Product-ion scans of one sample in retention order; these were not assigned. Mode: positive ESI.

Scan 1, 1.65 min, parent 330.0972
       mz       int
-------------------
  121.065       100
  312.086        21
  284.091        12
  192.029        11
  122.068         5
   93.070         3

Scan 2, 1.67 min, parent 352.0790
       mz       int
-------------------
  333.178       100
  334.069        47
  334.181        25
  335.070         6

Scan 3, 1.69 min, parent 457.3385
       mz       int
-------------------
  114.091       100
  227.175        44
  244.202        18
  228.159        17
  439.327        15
  340.259        14
  131.118        12
   96.081        11
  357.285        10
  327.228         9
  440.313         9
  209.165         8
  226.191         6
  322.248         4

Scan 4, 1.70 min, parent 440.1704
       mz       int
-------------------
  151.039       100
  303.086        75
  123.044        41
  139.039        25
  165.054        19
  181.049        17
  147.044        16
  193.049        15
  163.039        10
  285.075         9
  304.090         8
  271.060         7
  121.065         6
  153.054         6

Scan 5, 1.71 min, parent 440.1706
       mz       int
-------------------
  151.039       100
  303.086        61
  123.044        39
  139.039        26
  304.090        22
  181.049        18
  165.054        17
  147.044        16
  152.042        16
  193.050        14
  163.039        11
  285.076        10
  320.195         7
  121.065         6

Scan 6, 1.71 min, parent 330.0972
       mz       int
-------------------
  121.065       100
  312.086        22
  284.092        12
  192.029        11
  122.068         5
   93.070         4

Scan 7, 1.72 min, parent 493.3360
       mz       int
-------------------
  493.342       100
  379.268        60
  380.273         9
  151.039         3
  205.047         2

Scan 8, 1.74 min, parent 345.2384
       mz       int
-------------------
  114.092       100
  228.159        58
  327.228        24
  245.186        16
  132.102        16
  137.060        10
  227.176         8
   96.081         6
  229.163         4
  115.095         3
   63.906         3
   55.055         3

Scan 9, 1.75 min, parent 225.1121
       mz       int
-------------------
  151.075       100
  165.091        54
  167.070        41
  193.086        33
  168.078        31
  151.039        28
  162.067        22
  225.112        17
  165.007        15
  210.088        14
  192.078        10
  152.079         8
  150.067         7
  183.101         7

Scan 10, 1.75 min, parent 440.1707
       mz       int
-------------------
  151.039       100
  303.086        47
  123.044        23
  139.039        17
  121.065        14
  181.049        13
  165.054        13
  193.049         9
  147.044         9
  285.076         8
  163.039         7
  304.089         6
  152.042         5
  153.055         4

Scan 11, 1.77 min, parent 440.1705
       mz       int
-------------------
  151.039       100
  303.086        41
  123.044        26
  139.039        18
  152.042        15
  121.065        14
  165.054        13
  181.049        13
  304.089        13
  147.044        11
  193.050         9
  163.039         8
  285.076         7
  153.055         6

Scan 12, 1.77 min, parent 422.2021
       mz       int
-------------------
  225.112       100
  151.075        69
  283.980        52
  193.086        47
  254.978        24
  165.091        22
  210.088        14
  167.070        13
  192.078         7
  162.067         6
  168.078         6
  123.044         6
  226.116         5
  124.039         5

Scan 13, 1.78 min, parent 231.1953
       mz       int
-------------------
  177.164       100
   95.086        94
  121.101        84
  107.086        56
   81.070        54
   83.086        46
  109.101        46
   85.065        42
  175.075        31
   93.070        27
  123.117        25
  189.091        23
   69.070        23
   97.101        19

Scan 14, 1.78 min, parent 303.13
       mz       int
-------------------
  151.039       100
  123.044        44
  147.044        24
  162.055        23
  139.039        19
  165.054        14
  181.049        10
  207.065         9
  193.049         9
  163.039         8
  173.059         5
  153.054         4
  152.042         4
  135.044         3

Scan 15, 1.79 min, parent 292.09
       mz       int
-------------------
  139.039       100
  123.044        54
  147.044        22
  207.065        14
  140.042        13
  165.054        11
  161.059         7
  124.047         6
  179.070         5
   64.015         5
  114.091         4
  119.049         4
  148.047         4
  208.069         3

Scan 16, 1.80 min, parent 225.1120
       mz       int
-------------------
  151.075       100
  165.091        55
  167.070        43
  193.086        34
  165.006        32
  168.078        29
  162.067        20
  225.111        16
  210.088        12
  192.078        11
  137.012        10
  150.067         9
  152.078         9
  194.093         8

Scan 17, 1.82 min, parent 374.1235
       mz       int
-------------------
  205.049       100
  177.054        57
  123.044        24
  217.049        17
  222.076        15
  206.053         8
  311.091         7
  189.054         6
  201.054         5
   63.984         5
  163.039         4
  175.039         4
  229.049         4
  178.058         4

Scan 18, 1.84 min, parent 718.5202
       mz       int
-------------------
  718.520       100
   64.543         3

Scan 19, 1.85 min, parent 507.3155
       mz       int
-------------------
  507.315       100
  379.268        23
  205.048         4
  380.271         3
  293.100         3
  307.115         3
  377.205         2
  206.054         1
  449.691         1
  490.289         1
  136.143         1

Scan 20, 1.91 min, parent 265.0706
       mz       int
-------------------
  121.029       100
   81.034        75
  109.029        32
   69.034        13
  265.067         7
  139.039         7
   99.045         6
  122.032         5
  127.039         4
   53.039         4
   97.029         4
   95.050         3

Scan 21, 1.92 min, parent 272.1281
       mz       int
-------------------
  152.070       100
  121.065        98
  272.128        83
  122.068         5
  153.074         5
   93.070         3

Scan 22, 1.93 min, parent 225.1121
       mz       int
-------------------
  151.075       100
  165.091        56
  167.070        43
  193.086        34
  168.078        30
  162.067        22
  225.112        18
  210.089        16
  192.078        11
  150.067         9
  165.007         8
  152.078         8
  176.083         7
  194.092         7

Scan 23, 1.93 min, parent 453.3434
       mz       int
-------------------
  114.091       100
  209.165        96
  322.248        79
  453.343        55
  435.333        45
   96.081        38
  226.191        37
  228.159        36
  227.175        17
  113.107        16
  340.259        14
  339.275        11
  210.168         8
  436.335         8

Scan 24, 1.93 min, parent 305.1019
       mz       int
-------------------
  139.039       100
  137.060        50
  147.044        26
  221.081         9
  140.042         5
  151.039         4
  193.086         4
  114.092         4
  153.054         3

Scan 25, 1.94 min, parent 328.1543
       mz       int
-------------------
  121.065       100
  208.097        49
  328.154        31
  191.070        16
  107.049        15
  273.112         6
  174.091         6
   93.070         5
  122.068         4
  209.100         3

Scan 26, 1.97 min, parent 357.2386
       mz       int
-------------------
  114.092       100
   85.065        25
  228.159        23
  208.133        21
  113.060        15
  132.102        10
   96.081         9
  245.186         8
  227.175         7
  190.122         7
  207.149         4
  115.095         4
  112.076         3

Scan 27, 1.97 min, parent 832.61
       mz       int
-------------------
  832.607       100
   63.830         7

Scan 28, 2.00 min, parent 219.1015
       mz       int
-------------------
  189.091       100
  174.067        44
  219.101        42
  201.091        39
  159.080        27
  131.085        26
  157.065        21
  141.070        15
  169.064        14
  175.075        13
  192.963        12
  129.070        11
  186.067        10
  134.956         9

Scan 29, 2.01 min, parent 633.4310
       mz       int
-------------------
  633.430       100
   64.452         3
  288.255         1

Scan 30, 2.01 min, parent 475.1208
       mz       int
-------------------
  475.121       100
  162.028        54
  205.047        17
  190.023        13
  335.074        11
  163.036         5
  147.005         5
  250.080         2
  219.018         2

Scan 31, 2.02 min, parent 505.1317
       mz       int
-------------------
  205.047       100
  505.130        69
  162.029        45
  151.039        24
  293.099        17
  220.035        14
  307.117        13
  365.083         8
  221.041         7
  206.050         3
  217.084         3

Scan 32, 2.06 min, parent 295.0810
       mz       int
-------------------
  151.039       100
   81.034        64
  109.029        26
  295.081        10
   69.034         9
  234.988         6
  152.042         5
   53.039         5
   99.044         5
  125.060         4
  169.050         4
   97.029         3
  127.039         3

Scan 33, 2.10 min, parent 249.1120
       mz       int
-------------------
  249.112       100
  159.080        73
  187.075        53
  204.078        32
  131.085        31
  189.091        29
  231.101        22
  161.096        21
  129.070        20
  157.065        17
  171.080        16
  216.078        12
  199.075        10
  143.085         8

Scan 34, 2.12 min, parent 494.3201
       mz       int
-------------------
  494.320       100
   64.048        11
  332.083         2
  177.055         1
  380.250         1
  121.065         1
  294.989         1
  112.991         1
  454.385         1
  301.814         1
  377.315         1
  442.750         1
  132.057         1

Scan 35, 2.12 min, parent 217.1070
       mz       int
-------------------
  155.070       100
  111.044        65
  173.081        43
  217.107        22
   83.050        18
  101.060        15
  129.055        10
   89.060         9
   55.055         9
  127.075         7
  156.074         7
  157.011         5
   85.065         5
   87.044         5

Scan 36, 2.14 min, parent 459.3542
       mz       int
-------------------
  114.091       100
  297.076        48
  228.159        35
  341.243        20
   63.921        19
  245.186        16
  227.176        10
  123.044         9
  298.079         7
  115.095         5
  169.133         5
  282.218         5
  229.163         5
  209.165         4

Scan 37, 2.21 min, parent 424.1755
       mz       int
-------------------
  151.039       100
  303.086        55
  123.044        25
  139.039        16
  165.054        14
  147.044        12
  114.091        12
  181.049        10
  105.070         9
  285.076         8
  304.089         7
  193.050         6
  179.069         6
  153.055         6

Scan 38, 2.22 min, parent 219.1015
       mz       int
-------------------
  189.091       100
  219.101        44
  174.067        40
  201.091        39
  159.080        28
  131.085        27
  141.070        16
  157.065        16
  175.075        14
  169.064        14
  129.070        13
  186.067        10
  190.094         9
  158.072         6

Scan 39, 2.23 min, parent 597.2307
       mz       int
-------------------
  175.036       100
  597.230        61
  399.141        56
  385.126        53
  219.063        19
  114.092        18
  204.076        16
  217.083        11
  400.145         9
  413.157         5
  549.208         4
  386.127         4
  401.159         3

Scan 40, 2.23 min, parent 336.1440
       mz       int
-------------------
  121.065       100
  286.107        51
  258.112        37
  230.117        20
  190.086        17
  300.123        10
  166.049         9
  138.055         7
  122.068         6
  272.128         6
  180.065         5
  318.134         5
  287.111         5

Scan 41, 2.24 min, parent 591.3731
       mz       int
-------------------
  573.362       100
  591.372        21
  574.365        19
  283.005         4
  301.012         3

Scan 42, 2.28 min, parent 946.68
       mz       int
-------------------
  946.675       100
  588.409         1
  606.417         1
  719.509         1
  832.599         1
  702.501         1

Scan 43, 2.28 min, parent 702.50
       mz       int
-------------------
  702.496       100
   64.224         1

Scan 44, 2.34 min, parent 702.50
       mz       int
-------------------
  702.496       100
   64.224         3

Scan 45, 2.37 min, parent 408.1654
       mz       int
-------------------
  229.086       100
  135.044        36
  114.091        12
  119.049        11
  107.049         8
  230.089         7
   85.029         5
  211.075         4

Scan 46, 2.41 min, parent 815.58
       mz       int
-------------------
  815.580       100
   64.028         4
  553.688         1

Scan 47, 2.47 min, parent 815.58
       mz       int
-------------------
  815.580       100
   64.027         6
   64.023         1
  324.902         1
  638.137         1
  205.134         1

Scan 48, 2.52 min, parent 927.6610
       mz       int
-------------------
  927.660       100

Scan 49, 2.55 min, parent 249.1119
       mz       int
-------------------
  249.112       100
  159.080        77
  187.075        52
  204.078        34
  131.085        32
  189.091        30
  161.096        24
  231.101        20
  129.070        19
  157.065        19
  171.080        17
  105.034        14
   81.034        14
  216.078        11

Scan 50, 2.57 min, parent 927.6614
       mz       int
-------------------
  927.661       100

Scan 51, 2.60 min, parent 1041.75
       mz       int
-------------------
 1041.748       100
 1040.745        84

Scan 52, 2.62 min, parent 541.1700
       mz       int
-------------------
  151.039       100
  228.077        17
  114.091        14
  169.049         8
  152.042         6
  229.082         6
   81.034         4
  125.059         3

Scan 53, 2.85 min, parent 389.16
       mz       int
-------------------
  114.091       100
  193.085        76
  123.044        72
  139.039        34
  165.054        34
  151.039        28
  147.044        26
  219.101        24
  177.054        20
  207.065        18
  173.059        15
  329.101        14
   96.081        13
  303.085        12

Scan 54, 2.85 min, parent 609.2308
       mz       int
-------------------
  412.148       100
  114.091        34
  382.137        28
  394.138        25
  397.125        25
  609.227        17
  413.152        10
  411.139        10
  228.158        10
  383.145         8
  381.129         8
  379.113         8
  395.142         8
  363.119         8

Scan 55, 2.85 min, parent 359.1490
       mz       int
-------------------
  253.085       100
  313.106        92
  313.142        59
  114.091        56
  327.122        51
  121.028        46
  299.127        41
  240.078        38
  253.121        38
  181.049        31
  283.095        30
  281.116        28
  254.091        26
  300.097        25

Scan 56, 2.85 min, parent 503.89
       mz       int
-------------------
  114.091       100
  228.159        15
  209.164        10
   96.081         9
  322.247         7
  227.174         7
  115.095         6
  226.191         5
  341.241         4
   69.070         4
  113.107         4
  154.086         3

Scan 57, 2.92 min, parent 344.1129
       mz       int
-------------------
  121.065       100
  284.091        21
  312.086        13
  302.102         7
  192.029         6
  114.091         6
  122.068         4
   93.070         4
  285.097         3

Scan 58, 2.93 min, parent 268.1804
       mz       int
-------------------
   74.097       100
  195.091        46
  268.180        15
  175.122        13
  196.095         4

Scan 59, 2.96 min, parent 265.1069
       mz       int
-------------------
  173.059       100
  217.086        52
  145.065        48
  205.086        31
  190.062        27
  117.070        13
  203.070        12
  150.951        11
  174.063         7
  218.090         7
  187.075         7
  155.059         4

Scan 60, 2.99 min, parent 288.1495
       mz       int
-------------------
  195.091       100
  288.149        69
   94.065        10
  196.095         7

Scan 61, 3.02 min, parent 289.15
       mz       int
-------------------
  195.091       100
  196.095        24
  289.152        23
   94.065        10

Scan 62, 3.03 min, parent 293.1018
       mz       int
-------------------
  131.049       100
   81.034        16
   81.070        11
   69.034        10
  103.054         6
   85.029         6
  114.091         6
  109.028         5
  119.085         4
  121.101         3
   67.055         3
  109.065         3
  107.085         3

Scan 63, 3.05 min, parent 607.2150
       mz       int
-------------------
  412.148       100
  397.125        48
  394.137        35
  382.137        24
  413.154        17
  114.091        16
  379.113        15
  411.140        12
  383.144        11
  363.120         8
  395.143         5
  367.115         5
  381.129         5
  201.051         5

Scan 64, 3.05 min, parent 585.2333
       mz       int
-------------------
  327.122       100
  153.054        56
  313.106        38
  151.039        34
  359.147        28
  253.086        23
  328.129        22
  299.126        21
  281.116        19
  309.112        17
  253.122        17
  313.143        16
  114.091        15
  331.153        13

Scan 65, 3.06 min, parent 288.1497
       mz       int
-------------------
  195.091       100
  201.090        82
  288.149        64
  202.094        25
   94.065         8
  196.095         7

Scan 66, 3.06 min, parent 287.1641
       mz       int
-------------------
  201.091       100
  195.091        30
  202.094         8
   99.044         5
  189.054         3
  147.080         3

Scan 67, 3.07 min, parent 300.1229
       mz       int
-------------------
  121.065       100
  201.091        20
  180.065        15
  300.123        11
  122.068         5
  152.070         5
  272.127         4
   93.070         4

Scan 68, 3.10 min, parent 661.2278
       mz       int
-------------------
  151.038       100
  303.085        56
  123.044        24
  205.085        19
  181.049        18
  139.038        17
  165.054        15
  167.070        15
  359.148        14
  147.044        10
  137.059         9
  177.090         9
  285.075         9
  145.064         8

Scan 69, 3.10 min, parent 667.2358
       mz       int
-------------------
  440.143       100
  425.119        31
  205.046        22
  114.091        16
  667.232        13
  441.145        13
  203.067         5
  228.159         5
  256.160         4
  441.528         4
  155.022         4
  152.151         3
  163.828         3

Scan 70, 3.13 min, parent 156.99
       mz       int
-------------------
  125.002       100
  115.964        73
  106.992        66
   97.008        28
   74.938        23
  133.974        17
   78.997        10
  126.955         9
   92.948         7
   53.940         7
  133.950         4
  113.964         4
   72.937         4
  110.071         4

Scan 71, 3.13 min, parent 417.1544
       mz       int
-------------------
  167.070       100
  181.049        70
  191.069        33
  173.059        27
  114.091        18
  205.086        12
  233.080        11
  131.049         8
  163.075         8
  145.065         4
  121.064         4
  137.059         4
  235.097         3
  168.073         3

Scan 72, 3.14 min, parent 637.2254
       mz       int
-------------------
  440.143       100
  114.091        36
  425.118        19
  441.145        18
  637.223        14
  410.132         5
  139.956         5
  118.097         4
  236.878         4
  168.978         4
  175.838         4
  240.995         4

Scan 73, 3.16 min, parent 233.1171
       mz       int
-------------------
  203.106       100
  188.083        94
  233.117        66
  215.106        43
  172.088        34
  205.122        27
  174.103        21
  184.088        19
  173.095        19
  200.083        18
  159.117        17
  173.132        17
  145.101        15
  187.148        14

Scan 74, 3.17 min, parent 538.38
       mz       int
-------------------
  114.091       100
  228.159        36
   64.003        18
  400.997        17
  227.175        13
  341.242        13
  340.259         9
   63.999         9
  245.186         9
  209.164         8
  358.269         4
   96.081         4
  132.101         4
  226.191         3

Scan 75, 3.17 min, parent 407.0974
       mz       int
-------------------
  165.054       100
  114.091        68
  183.065        37
  197.081        16
  137.023        14
  288.195        12
  155.033         9
  121.065         9
  147.044         5
  113.023         4
  183.028         3
  209.164         3

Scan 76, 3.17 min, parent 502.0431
       mz       int
-------------------
  400.995       100
  114.091        31
  372.999        27
  306.990        17
  401.997        13
  419.005        12
  345.005        11
  370.986         9
  239.000         5
  400.942         4
  343.997         3
  257.012         3

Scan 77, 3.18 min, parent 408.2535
       mz       int
-------------------
  408.252       100
  288.195        19
  121.065        11
  114.091         5
   64.057         3
  289.198         2
  131.049         2
  165.054         1
  166.058         1
  122.068         1

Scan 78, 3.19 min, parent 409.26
       mz       int
-------------------
  409.256       100
  288.195        41
  121.065        29
  289.198        13
  114.091         5
  122.068         3
  131.049         3

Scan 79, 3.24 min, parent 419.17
       mz       int
-------------------
  181.049       100
  167.070        11
  220.072         8
  114.091         7
  182.052         7
  187.075         6
  175.075         5
   95.049         5
  247.095         4
  181.085         4
  235.096         3

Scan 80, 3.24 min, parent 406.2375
       mz       int
-------------------
  406.237       100
  286.179        23
  121.065        18
  114.091         5
  287.183         3
  122.068         1

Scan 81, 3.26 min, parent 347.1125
       mz       int
-------------------
  317.065       100
  347.112        47
  332.088        25
  318.068        10
  114.091         4

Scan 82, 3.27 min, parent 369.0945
       mz       int
-------------------
  339.047       100
  114.091        26
  354.069        16
  340.049         6
  369.095         6
  338.040         6
   97.017         4
   60.888         4

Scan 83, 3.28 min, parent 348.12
       mz       int
-------------------
  317.065       100
  318.068        30
  332.088        22
  348.115        16
  333.092         8

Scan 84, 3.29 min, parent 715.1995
       mz       int
-------------------
  369.094       100
   63.899        67
  354.070        59
  339.046        34
  339.010         6
  370.097         5
  114.091         4
  184.161         4
   72.014         4

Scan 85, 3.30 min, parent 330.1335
       mz       int
-------------------
  298.107       100
  121.065        14
  178.049        12
  299.110        11
  136.076         6
  163.039         5

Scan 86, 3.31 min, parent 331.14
       mz       int
-------------------
  298.107       100
  299.110        47
  121.065        20
  178.049        17
  136.075         9
  163.039         8
  300.112         4

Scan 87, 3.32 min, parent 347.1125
       mz       int
-------------------
  263.055       100
  317.065        63
  248.031        55
  233.044        31
  347.112        29
  332.089        17
   67.055        16
   85.065        15
  203.033         9
  230.020         9
  264.059         8
   55.055         8
  231.028         8
  261.039         7

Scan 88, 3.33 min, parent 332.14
       mz       int
-------------------
  299.110       100
  300.113        26
  121.065        12
  122.068         9
  298.107         9
  179.053         9
  178.050         7
  136.076         5
  137.079         4
  163.039         3

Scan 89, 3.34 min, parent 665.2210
       mz       int
-------------------
  440.144       100
  425.120        39
  231.062        10
  441.147         6
  217.047         5
  114.092         5
  426.124         4
  440.203         4

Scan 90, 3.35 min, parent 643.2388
       mz       int
-------------------
  181.049       100
  191.070        93
  167.070        41
   64.966        12
  163.075        10
  114.091        10
  173.058         7
  208.073         6
  131.049         5
  207.065         5
  187.075         4
  193.050         4
  219.101         4
  165.054         3

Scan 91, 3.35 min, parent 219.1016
       mz       int
-------------------
  189.091       100
  174.067        43
  219.101        43
  201.091        38
  131.085        29
  159.080        29
  141.070        17
  157.065        15
  169.064        13
  186.068        13
  129.070        11
  175.075        10
  190.094         9
  159.116         8

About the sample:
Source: Euphorbiaceae
Acquired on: Q-Exactive Plus
Preparation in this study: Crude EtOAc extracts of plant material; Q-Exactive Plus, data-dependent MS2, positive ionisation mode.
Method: Q-Exactive Plus, ddMS2, positive mode
Material: plant crude extract
Extract: ethyl acetate
Setting: New Caledonia
Data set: New Caledonian Euphorbiaceae part1
